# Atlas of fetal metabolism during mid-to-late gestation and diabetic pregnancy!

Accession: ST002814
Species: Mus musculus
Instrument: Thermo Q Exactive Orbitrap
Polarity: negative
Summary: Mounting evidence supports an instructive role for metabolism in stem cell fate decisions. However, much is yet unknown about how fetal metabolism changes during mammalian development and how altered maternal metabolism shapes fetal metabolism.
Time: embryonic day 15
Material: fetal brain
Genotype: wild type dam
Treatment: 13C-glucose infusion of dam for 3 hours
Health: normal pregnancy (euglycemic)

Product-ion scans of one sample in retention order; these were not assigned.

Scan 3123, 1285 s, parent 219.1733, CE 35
High [> 33 %]: 219.1733
Low [≤ 8 %]: 78.9570

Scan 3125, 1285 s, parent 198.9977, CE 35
High [> 33 %]: 128.9948
Mid [8–33 %]: 58.9921,68.9939,78.9573,146.9857,154.9578
Low [≤ 8 %]: 128.9558,130.9909,132.9817,172.9744,176.9391

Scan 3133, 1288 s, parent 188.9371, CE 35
High [> 33 %]: 56.9941,188.9371
Mid [8–33 %]: 59.9836,114.9633,148.9596
Low [≤ 8 %]: 68.9965,162.9579,177.9512,185.9385

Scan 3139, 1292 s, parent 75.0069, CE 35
High [> 33 %]: 75.0068
Low [≤ 8 %]: 54.5907,59.9321,72.9912

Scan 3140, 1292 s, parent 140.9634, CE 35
High [> 33 %]: 74.9919
Low [≤ 8 %]: 56.9941,75.9927,117.0383,140.9634

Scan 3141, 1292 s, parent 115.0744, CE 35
High [> 33 %]: 71.0120,115.0744
Mid [8–33 %]: 71.0484,74.9918
Low [≤ 8 %]: 59.0119,68.9940,73.0388,98.0227

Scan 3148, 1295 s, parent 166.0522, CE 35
High [> 33 %]: 79.9554,166.0520
Mid [8–33 %]: 68.9939
Low [≤ 8 %]: 60.9913,80.9633,122.9653,140.9760

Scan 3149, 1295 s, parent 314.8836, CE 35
High [> 33 %]: 296.8719,314.8822
Low [≤ 8 %]: 126.8315,169.0959

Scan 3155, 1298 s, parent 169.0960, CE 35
High [> 33 %]: 169.0962
Mid [8–33 %]: 94.9911,125.0946,142.1215
Low [≤ 8 %]: 55.0461

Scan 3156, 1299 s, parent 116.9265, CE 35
High [> 33 %]: 60.9913,116.9264
Mid [8–33 %]: 72.9679,73.0276,99.9236
Low [≤ 8 %]: 59.0122,74.9920,99.0065

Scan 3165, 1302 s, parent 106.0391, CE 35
High [> 33 %]: 106.0389
Mid [8–33 %]: 64.0174,65.0127,65.9696,87.9233,103.9179

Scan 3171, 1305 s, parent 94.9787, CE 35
High [> 33 %]: 76.9681,94.9787

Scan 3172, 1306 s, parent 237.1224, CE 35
High [> 33 %]: 237.1222
Mid [8–33 %]: 166.0515,193.1321
Low [≤ 8 %]: 200.1595,205.8533

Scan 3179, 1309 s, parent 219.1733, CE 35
High [> 33 %]: 219.1734
Low [≤ 8 %]: 78.9571

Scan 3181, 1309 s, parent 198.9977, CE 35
High [> 33 %]: 128.9947
Mid [8–33 %]: 58.9922,68.9938,146.9855,154.9576
Low [≤ 8 %]: 74.9918,78.9571,172.9745,180.9541

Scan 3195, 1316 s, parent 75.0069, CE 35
High [> 33 %]: 75.0069
Low [≤ 8 %]: 51.7322,53.2940,61.6525,72.9911

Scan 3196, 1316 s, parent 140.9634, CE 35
High [> 33 %]: 74.9919
Low [≤ 8 %]: 56.9940,60.9912,75.9926,140.9637

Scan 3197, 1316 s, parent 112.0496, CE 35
High [> 33 %]: 68.9939,112.0495
Low [≤ 8 %]: 70.5017,84.3769,86.0225,96.4962

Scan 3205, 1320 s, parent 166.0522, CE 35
High [> 33 %]: 79.9554,166.0520
Mid [8–33 %]: 68.9939
Low [≤ 8 %]: 60.9912,80.9632,122.9654,140.9757

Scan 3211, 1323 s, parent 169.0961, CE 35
High [> 33 %]: 169.0959
Mid [8–33 %]: 125.0950,142.1214
Low [≤ 8 %]: 62.0930,71.0116,94.9911

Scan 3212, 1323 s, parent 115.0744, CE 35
High [> 33 %]: 71.0120,115.0743
Mid [8–33 %]: 68.9939,71.0482,74.9919
Low [≤ 8 %]: 59.8942,97.0274

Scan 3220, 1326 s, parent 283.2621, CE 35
High [> 33 %]: 283.2617
Mid [8–33 %]: 166.0527
Low [≤ 8 %]: 140.0934,165.1431,256.9210,258.0169,276.8991

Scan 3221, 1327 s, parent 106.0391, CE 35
High [> 33 %]: 106.0390
Mid [8–33 %]: 65.0126,87.9233,96.9167,103.9182
Low [≤ 8 %]: 59.0695,62.0164

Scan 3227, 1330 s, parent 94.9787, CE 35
High [> 33 %]: 76.9681,94.9787

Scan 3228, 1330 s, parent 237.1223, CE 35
High [> 33 %]: 237.1223
Mid [8–33 %]: 166.0523,193.1321
Low [≤ 8 %]: 78.9572,79.0538,218.9023

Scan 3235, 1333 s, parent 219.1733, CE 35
High [> 33 %]: 219.1734
Low [≤ 8 %]: 192.9738

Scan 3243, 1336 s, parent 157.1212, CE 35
High [> 33 %]: 90.9694,157.1212
Mid [8–33 %]: 74.9918
Low [≤ 8 %]: 78.9572,90.9923,113.0586

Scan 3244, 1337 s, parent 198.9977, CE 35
High [> 33 %]: 128.9947
Mid [8–33 %]: 58.9921,68.9939,78.9573,146.9854,154.9578
Low [≤ 8 %]: 74.9917,172.9744,173.9757,180.9533

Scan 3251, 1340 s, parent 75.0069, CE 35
High [> 33 %]: 75.0068
Low [≤ 8 %]: 56.2023,59.4336,59.8159,62.8899,64.9086,65.2534,68.6324,70.4628,72.9912

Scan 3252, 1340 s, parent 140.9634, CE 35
High [> 33 %]: 74.9919
Low [≤ 8 %]: 56.9941,75.9926,122.9656,140.9641
